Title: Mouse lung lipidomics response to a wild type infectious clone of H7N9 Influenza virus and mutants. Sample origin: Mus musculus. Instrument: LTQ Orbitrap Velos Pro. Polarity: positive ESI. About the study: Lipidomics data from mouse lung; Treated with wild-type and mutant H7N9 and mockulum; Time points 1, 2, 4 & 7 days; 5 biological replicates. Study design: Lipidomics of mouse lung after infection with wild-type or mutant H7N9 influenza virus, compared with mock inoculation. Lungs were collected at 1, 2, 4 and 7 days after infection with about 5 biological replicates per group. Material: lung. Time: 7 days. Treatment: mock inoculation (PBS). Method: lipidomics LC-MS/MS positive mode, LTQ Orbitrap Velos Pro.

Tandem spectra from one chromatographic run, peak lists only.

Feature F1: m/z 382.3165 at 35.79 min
103.000 <100>,
174.983 <65>,
324.162 <5>,
337.269 <35>,
364.219 <22>,
365.270 <14>

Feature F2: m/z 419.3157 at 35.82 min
71.083 <11>,
85.070 <20>,
113.066 <11>,
127.034 <65>,
141.041 <15>,
148.929 <10>,
261.030 <23>,
275.020 <100>,
279.088 <5>,
289.036 <23>,
293.095 <25>,
307.186 <7>

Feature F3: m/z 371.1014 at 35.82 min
116.968 <16>,
195.036 <100>,
268.950 <8>,
285.010 <9>,
310.997 <10>,
329.008 <10>,
353.044 <4>,
355.070 <10>

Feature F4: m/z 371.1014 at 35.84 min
195.009 <6>,
241.149 <4>,
259.176 <13>,
329.040 <25>,
353.126 <7>,
355.102 <100>

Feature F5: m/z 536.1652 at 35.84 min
149.045 <56>,
167.055 <12>,
221.084 <11>,
223.064 <10>,
239.095 <5>,
281.051 <75>,
299.062 <100>,
326.966 <5>,
341.018 <10>,
344.977 <23>,
359.029 <16>,
415.037 <44>

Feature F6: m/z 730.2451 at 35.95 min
206.961 <7>,
223.048 <18>,
281.035 <13>,
297.059 <14>,
314.779 <5>,
341.055 <6>,
355.059 <41>,
371.115 <61>,
429.060 <100>,
445.116 <94>,
519.099 <9>,
651.113 <8>,
667.105 <40>

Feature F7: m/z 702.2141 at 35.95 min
207.044 <5>,
223.028 <12>,
281.049 <6>,
296.961 <17>,
314.971 <9>,
341.075 <5>,
355.117 <24>,
371.079 <59>,
429.073 <46>,
445.082 <100>,
519.135 <13>,
651.106 <8>,
667.138 <93>,
684.873 <12>

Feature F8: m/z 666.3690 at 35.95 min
223.052 <5>,
271.206 <8>,
279.114 <10>,
335.177 <9>,
433.154 <6>,
453.122 <9>,
509.185 <41>,
565.247 <13>,
621.310 <100>

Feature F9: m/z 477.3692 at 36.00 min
95.086 <100>,
123.042 <79>,
125.071 <82>,
163.148 <81>,
195.106 <71>,
239.731 <66>,
250.110 <69>,
267.216 <63>,
285.044 <77>

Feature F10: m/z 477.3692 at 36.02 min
123.091 <5>,
181.141 <5>,
195.200 <5>,
247.214 <6>,
293.253 <6>,
313.318 <6>,
323.389 <6>,
341.347 <6>,
345.122 <8>,
356.418 <6>,
357.211 <7>,
389.464 <6>,
393.322 <5>,
396.299 <10>,
398.399 <6>,
414.407 <8>,
415.443 <8>,
417.384 <8>,
418.100 <7>,
419.328 <11>,
421.351 <6>,
431.502 <10>,
432.439 <67>,
434.662 <5>,
441.336 <10>,
445.346 <7>,
459.421 <100>,
460.314 <39>

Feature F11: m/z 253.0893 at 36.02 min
95.086 <5>,
98.984 <6>,
100.112 <7>,
108.927 <46>,
109.101 <4>,
116.968 <10>,
123.116 <4>,
126.937 <10>,
132.963 <15>,
168.984 <100>,
175.148 <4>,
195.036 <30>,
197.117 <5>,
211.031 <15>,
235.169 <7>,
235.205 <5>

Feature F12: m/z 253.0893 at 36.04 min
59.053 <27>,
165.060 <8>,
169.160 <6>,
189.088 <6>,
193.095 <15>,
195.059 <45>,
197.163 <13>,
210.961 <79>,
217.197 <22>,
235.173 <100>

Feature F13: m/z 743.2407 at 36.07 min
184.021 <34>,
301.331 <26>,
373.266 <32>,
396.248 <28>,
409.293 <23>,
415.467 <30>,
429.359 <26>,
431.217 <78>,
433.392 <36>,
445.200 <28>,
451.372 <23>,
459.260 <40>,
466.282 <23>,
548.705 <33>,
557.685 <23>,
571.636 <30>,
575.595 <35>,
599.707 <28>,
602.764 <63>,
604.682 <26>,
611.560 <29>,
644.636 <36>,
645.750 <34>,
655.640 <54>,
656.446 <62>,
669.602 <22>,
683.584 <100>,
725.531 <95>

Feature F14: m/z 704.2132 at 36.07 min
184.165 <31>,
223.041 <10>,
224.174 <9>,
225.053 <15>,
357.041 <10>,
371.233 <21>,
372.344 <12>,
373.225 <41>,
429.164 <20>,
431.159 <50>,
445.247 <25>,
446.306 <27>,
447.277 <78>,
519.612 <9>,
521.308 <32>,
563.554 <7>,
572.610 <13>,
615.788 <11>,
630.539 <8>,
641.505 <15>,
644.483 <11>,
653.162 <21>,
659.468 <11>,
660.290 <9>,
669.188 <100>,
677.607 <8>,
686.667 <29>,
687.573 <8>

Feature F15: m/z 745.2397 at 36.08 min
183.965 <31>,
357.394 <11>,
369.063 <9>,
395.167 <17>,
430.168 <10>,
459.436 <12>,
469.343 <11>,
477.419 <21>,
540.897 <10>,
545.636 <9>,
564.146 <10>,
569.594 <13>,
571.191 <10>,
604.565 <11>,
606.198 <11>,
627.966 <20>,
629.767 <32>,
643.588 <11>,
646.587 <22>,
647.551 <16>,
681.960 <9>,
685.532 <19>,
686.596 <45>,
703.649 <13>,
710.459 <46>,
726.932 <32>,
727.635 <100>,
728.778 <22>

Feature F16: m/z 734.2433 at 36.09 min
183.990 <100>,
356.990 <4>,
373.034 <5>,
431.063 <9>,
432.117 <6>,
433.139 <7>,
447.137 <13>,
448.090 <6>,
449.058 <7>,
671.117 <13>

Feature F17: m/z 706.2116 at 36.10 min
183.959 <100>,
433.123 <5>,
447.100 <4>,
563.731 <4>,
648.484 <4>,
661.659 <6>,
671.106 <11>,
687.516 <6>,
688.504 <17>

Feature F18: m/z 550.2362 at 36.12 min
221.043 <4>,
295.148 <5>,
355.195 <5>,
414.507 <7>,
415.127 <23>,
429.097 <5>,
445.062 <100>,
445.673 <5>,
505.519 <14>,
531.478 <5>,
532.442 <9>,
533.266 <10>

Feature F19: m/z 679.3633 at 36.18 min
184.048 <13>,
185.088 <20>,
291.213 <15>,
298.090 <13>,
373.316 <19>,
428.976 <13>,
443.139 <15>,
463.299 <12>,
467.299 <14>,
494.475 <28>,
498.113 <14>,
505.817 <15>,
507.357 <18>,
547.411 <21>,
575.406 <23>,
581.568 <25>,
601.495 <14>,
603.580 <21>,
605.360 <16>,
616.203 <20>,
619.302 <23>,
621.571 <40>,
622.395 <13>,
637.611 <14>,
643.501 <20>,
660.886 <48>,
661.560 <100>,
662.532 <95>

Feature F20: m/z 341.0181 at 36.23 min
109.128 <8>,
123.105 <5>,
141.080 <5>,
144.108 <6>,
165.129 <5>,
183.141 <7>,
193.205 <7>,
209.145 <18>,
211.102 <10>,
223.151 <12>,
253.118 <11>,
254.243 <6>,
255.218 <5>,
265.122 <10>,
266.269 <8>,
267.219 <10>,
281.182 <69>,
282.148 <6>,
283.169 <22>,
285.328 <12>,
296.344 <30>,
297.250 <5>,
299.344 <22>,
305.372 <17>,
323.283 <100>,
324.186 <22>,
325.076 <39>,
326.115 <26>

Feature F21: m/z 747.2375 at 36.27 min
184.038 <100>,
185.019 <9>,
195.049 <6>,
337.252 <6>,
421.247 <6>,
431.428 <11>,
463.362 <18>,
506.255 <6>,
562.479 <5>,
577.395 <5>,
603.808 <7>,
604.550 <12>,
606.555 <10>,
617.461 <11>,
627.852 <9>,
647.432 <6>,
649.665 <46>,
659.310 <6>,
673.622 <8>,
684.565 <10>,
685.743 <9>,
687.359 <17>,
688.504 <10>,
689.238 <10>,
711.898 <10>,
728.566 <20>,
729.622 <44>,
730.607 <17>

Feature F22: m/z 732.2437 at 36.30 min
183.970 <100>,
206.978 <7>,
222.974 <19>,
281.004 <10>,
282.900 <12>,
316.327 <5>,
341.128 <5>,
342.120 <4>,
355.199 <30>,
356.075 <13>,
356.973 <19>,
371.125 <23>,
372.073 <29>,
373.136 <35>,
429.054 <40>,
430.083 <29>,
431.052 <70>,
445.178 <32>,
446.164 <34>,
447.096 <85>,
519.130 <4>,
521.225 <14>,
653.060 <7>,
669.037 <66>,
669.729 <7>,
713.736 <6>,
714.540 <11>,
715.585 <8>

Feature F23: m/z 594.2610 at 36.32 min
356.988 <5>,
399.029 <7>,
429.043 <21>,
446.951 <50>,
488.452 <18>,
489.122 <100>,
576.357 <9>

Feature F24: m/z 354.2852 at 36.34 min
103.074 <100>,
175.078 <71>,
267.015 <17>,
309.209 <6>,
336.403 <12>,
337.289 <34>

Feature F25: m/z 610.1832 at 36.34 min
149.045 <14>,
221.084 <25>,
239.095 <13>,
281.052 <14>,
285.010 <29>,
299.062 <19>,
344.977 <5>,
355.070 <100>,
400.986 <12>,
415.037 <9>,
418.995 <6>

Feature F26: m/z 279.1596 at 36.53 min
148.986 <23>,
167.067 <5>,
205.004 <100>,
219.158 <5>,
243.221 <6>,
261.136 <27>

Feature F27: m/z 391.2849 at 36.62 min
71.091 <12>,
113.048 <36>,
148.942 <100>,
166.967 <19>,
261.038 <19>,
279.096 <97>,
373.346 <9>

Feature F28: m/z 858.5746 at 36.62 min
110.022 <5>,
120.967 <15>,
184.073 <16>,
207.998 <100>,
465.241 <5>,
487.220 <12>,
651.535 <18>,
673.515 <36>,
771.489 <77>,
836.004 <4>

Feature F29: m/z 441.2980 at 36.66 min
129.069 <26>,
195.112 <12>,
251.057 <13>,
255.222 <13>,
269.185 <77>,
283.273 <61>,
287.341 <28>,
301.315 <24>,
309.277 <10>,
315.224 <30>,
327.350 <11>,
329.102 <25>,
360.299 <11>,
369.017 <10>,
371.161 <15>,
378.397 <16>,
379.227 <13>,
381.273 <23>,
382.047 <11>,
383.295 <23>,
384.243 <14>,
385.309 <88>,
395.387 <32>,
396.347 <52>,
405.369 <19>,
409.288 <13>,
423.303 <100>,
424.350 <76>

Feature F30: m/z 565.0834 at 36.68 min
371.030 <100>,
372.007 <5>,
446.067 <9>,
460.160 <13>,
463.098 <4>,
477.130 <6>,
505.170 <10>,
507.333 <5>,
509.218 <23>,
519.653 <5>,
520.570 <5>,
546.791 <13>,
547.440 <25>,
548.324 <6>,
549.113 <5>

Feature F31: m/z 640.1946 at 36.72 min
281.012 <89>,
297.039 <84>,
298.922 <41>,
312.351 <6>,
355.050 <50>,
371.062 <66>,
373.038 <22>,
433.165 <8>,
435.329 <7>,
445.155 <10>,
455.360 <29>,
475.118 <7>,
503.143 <17>,
535.119 <56>,
541.561 <12>,
558.890 <9>,
559.521 <8>,
576.790 <9>,
577.492 <23>,
579.623 <9>,
580.561 <13>,
582.398 <8>,
583.305 <48>,
584.222 <15>,
595.027 <100>,
621.467 <23>,
622.538 <36>,
623.582 <16>

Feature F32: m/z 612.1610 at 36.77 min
149.045 <31>,
151.042 <7>,
167.055 <6>,
221.084 <30>,
222.085 <7>,
223.081 <13>,
225.041 <4>,
239.095 <16>,
266.999 <6>,
268.995 <5>,
281.051 <19>,
282.051 <7>,
283.051 <9>,
285.010 <38>,
286.010 <16>,
287.007 <27>,
299.062 <26>,
300.063 <7>,
301.059 <18>,
346.976 <6>,
355.070 <64>,
356.071 <32>,
357.068 <100>,
402.983 <15>,
417.039 <5>,
420.993 <9>

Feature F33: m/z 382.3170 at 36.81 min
103.035 <100>,
175.052 <67>,
319.072 <4>,
322.174 <4>,
337.237 <33>,
364.233 <26>,
365.214 <12>

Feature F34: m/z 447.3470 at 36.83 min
141.087 <60>,
148.928 <9>,
289.096 <100>,
307.155 <36>,
343.140 <4>,
387.242 <6>,
402.290 <5>,
429.219 <18>,
431.019 <75>

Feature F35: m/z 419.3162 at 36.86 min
85.115 <19>,
113.102 <8>,
127.057 <61>,
141.037 <11>,
148.973 <16>,
261.060 <20>,
275.149 <100>,
289.086 <21>,
293.120 <24>,
401.280 <4>

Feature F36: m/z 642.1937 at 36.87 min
281.013 <72>,
282.050 <37>,
283.084 <68>,
297.085 <58>,
298.214 <21>,
299.010 <56>,
300.242 <12>,
355.038 <31>,
356.000 <25>,
357.062 <65>,
371.081 <32>,
372.093 <16>,
373.045 <51>,
375.111 <16>,
507.334 <12>,
536.477 <13>,
537.210 <30>,
561.415 <15>,
566.153 <13>,
578.578 <17>,
579.385 <36>,
581.998 <15>,
596.489 <31>,
597.231 <100>,
606.182 <18>,
623.486 <29>,
624.381 <77>,
625.642 <23>

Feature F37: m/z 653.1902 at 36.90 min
267.276 <13>,
297.290 <14>,
341.319 <21>,
342.332 <15>,
391.186 <21>,
415.174 <23>,
424.177 <13>,
447.330 <100>,
468.445 <28>,
503.254 <13>,
506.049 <15>,
549.179 <25>,
572.094 <14>,
579.525 <13>,
589.613 <28>,
590.597 <18>,
593.274 <17>,
594.959 <20>,
595.625 <29>,
597.240 <55>,
607.346 <26>,
608.480 <28>,
617.515 <18>,
634.696 <35>,
635.553 <85>,
636.443 <24>,
637.214 <54>,
644.704 <18>

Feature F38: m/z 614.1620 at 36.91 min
281.040 <15>,
282.066 <6>,
283.034 <17>,
297.082 <8>,
298.017 <8>,
299.136 <20>,
300.237 <4>,
301.072 <7>,
355.190 <8>,
356.171 <5>,
357.075 <27>,
358.134 <7>,
359.151 <5>,
371.165 <12>,
372.144 <7>,
373.140 <16>,
375.132 <5>,
533.490 <4>,
569.438 <5>,
595.575 <6>,
597.034 <100>

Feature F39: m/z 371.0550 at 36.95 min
129.022 <14>,
147.025 <11>,
195.002 <22>,
241.057 <15>,
259.134 <41>,
269.079 <4>,
295.013 <12>,
311.117 <12>,
328.959 <100>,
352.419 <7>,
353.154 <21>,
355.082 <88>

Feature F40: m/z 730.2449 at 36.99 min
184.035 <6>,
206.936 <6>,
222.969 <15>,
281.015 <16>,
297.080 <17>,
314.961 <6>,
355.049 <51>,
371.064 <50>,
429.055 <87>,
444.423 <6>,
445.079 <100>,
519.180 <21>,
589.521 <15>,
631.675 <4>,
651.084 <7>,
667.065 <40>,
670.413 <5>,
712.545 <7>

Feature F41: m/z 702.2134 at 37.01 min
297.082 <16>,
355.119 <21>,
364.333 <21>,
371.110 <54>,
429.132 <55>,
445.088 <76>,
453.188 <12>,
456.300 <17>,
482.694 <14>,
485.372 <12>,
503.469 <23>,
507.042 <15>,
519.172 <13>,
585.487 <15>,
598.611 <12>,
615.400 <14>,
626.591 <80>,
628.578 <13>,
639.491 <19>,
641.757 <16>,
643.296 <16>,
644.521 <73>,
657.476 <29>,
665.880 <12>,
666.636 <10>,
667.301 <56>,
684.356 <100>,
685.472 <60>

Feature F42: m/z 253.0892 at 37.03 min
123.089 <6>,
137.120 <7>,
143.128 <5>,
165.067 <5>,
168.981 <12>,
193.034 <18>,
195.034 <62>,
197.106 <9>,
207.195 <5>,
210.946 <79>,
217.217 <10>,
235.118 <100>

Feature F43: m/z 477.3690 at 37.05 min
283.322 <4>,
395.199 <4>,
403.269 <4>,
414.288 <5>,
417.266 <9>,
418.726 <4>,
431.378 <10>,
432.424 <100>,
433.305 <5>,
441.299 <6>,
459.498 <39>,
460.348 <10>,
468.705 <6>,
477.365 <17>

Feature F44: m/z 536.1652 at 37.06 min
147.066 <5>,
149.045 <71>,
167.056 <14>,
221.085 <12>,
223.064 <8>,
225.043 <8>,
239.095 <6>,
281.051 <75>,
299.062 <100>,
326.966 <9>,
341.018 <9>,
344.977 <35>,
359.029 <15>,
415.037 <17>

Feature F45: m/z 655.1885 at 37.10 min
161.155 <20>,
341.289 <25>,
369.153 <23>,
371.360 <36>,
372.231 <16>,
417.226 <15>,
512.707 <16>,
544.662 <16>,
545.709 <15>,
550.420 <27>,
563.406 <26>,
569.629 <15>,
573.555 <18>,
574.481 <27>,
581.420 <17>,
591.864 <20>,
592.582 <40>,
595.231 <53>,
597.400 <25>,
599.276 <39>,
609.628 <19>,
610.600 <34>,
619.211 <20>,
636.664 <28>,
637.375 <100>,
638.400 <91>,
639.111 <26>,
645.820 <23>

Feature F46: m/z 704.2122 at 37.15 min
184.038 <93>,
184.940 <15>,
297.126 <12>,
429.098 <8>,
431.413 <11>,
447.361 <21>,
472.319 <9>,
510.618 <7>,
519.967 <16>,
524.645 <8>,
526.751 <9>,
589.582 <12>,
606.558 <28>,
617.145 <15>,
619.496 <13>,
626.801 <13>,
630.464 <12>,
641.289 <11>,
644.046 <10>,
644.664 <19>,
646.508 <21>,
659.493 <10>,
660.307 <11>,
668.400 <7>,
669.284 <27>,
686.306 <100>,
687.055 <9>,
687.659 <10>

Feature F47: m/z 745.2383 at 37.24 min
184.075 <18>,
391.235 <10>,
433.337 <38>,
434.269 <19>,
435.298 <28>,
453.542 <10>,
461.320 <14>,
463.359 <13>,
482.366 <10>,
483.325 <12>,
489.104 <18>,
517.599 <11>,
519.134 <12>,
587.438 <14>,
621.574 <35>,
633.604 <10>,
647.667 <28>,
651.362 <13>,
657.490 <16>,
660.086 <10>,
683.789 <12>,
685.339 <46>,
686.483 <28>,
687.488 <23>,
689.397 <26>,
701.483 <23>,
726.619 <29>,
727.588 <100>

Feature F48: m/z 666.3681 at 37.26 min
271.206 <6>,
279.114 <9>,
335.177 <10>,
433.153 <6>,
453.123 <8>,
509.185 <39>,
565.248 <10>,
621.310 <100>

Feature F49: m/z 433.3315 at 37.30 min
99.120 <15>,
127.069 <71>,
141.078 <59>,
148.980 <17>,
167.035 <9>,
210.984 <8>,
239.055 <8>,
269.103 <5>,
275.066 <75>,
279.054 <9>,
289.112 <65>,
293.142 <100>,
307.172 <69>,
318.920 <16>,
320.914 <94>,
321.946 <6>,
322.910 <57>,
323.976 <7>,
335.241 <6>,
343.037 <5>,
345.089 <6>,
370.270 <9>,
373.124 <7>,
375.138 <9>,
377.189 <21>,
388.351 <9>,
415.437 <32>,
416.343 <12>

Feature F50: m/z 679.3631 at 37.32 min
184.063 <40>,
237.095 <11>,
325.219 <10>,
341.250 <11>,
433.328 <16>,
449.303 <10>,
473.080 <12>,
484.320 <15>,
494.345 <24>,
561.698 <10>,
575.270 <38>,
576.096 <12>,
581.371 <11>,
584.747 <14>,
587.829 <12>,
590.523 <11>,
605.520 <14>,
615.457 <10>,
616.551 <10>,
619.247 <45>,
621.342 <18>,
622.013 <12>,
623.509 <19>,
633.603 <13>,
634.581 <20>,
644.371 <11>,
661.573 <100>,
662.536 <54>

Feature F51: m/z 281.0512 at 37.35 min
105.021 <12>,
156.940 <6>,
163.040 <4>,
183.200 <4>,
207.098 <9>,
221.019 <30>,
223.050 <10>,
235.143 <11>,
239.172 <6>,
245.194 <22>,
262.296 <11>,
263.152 <100>,
264.212 <6>
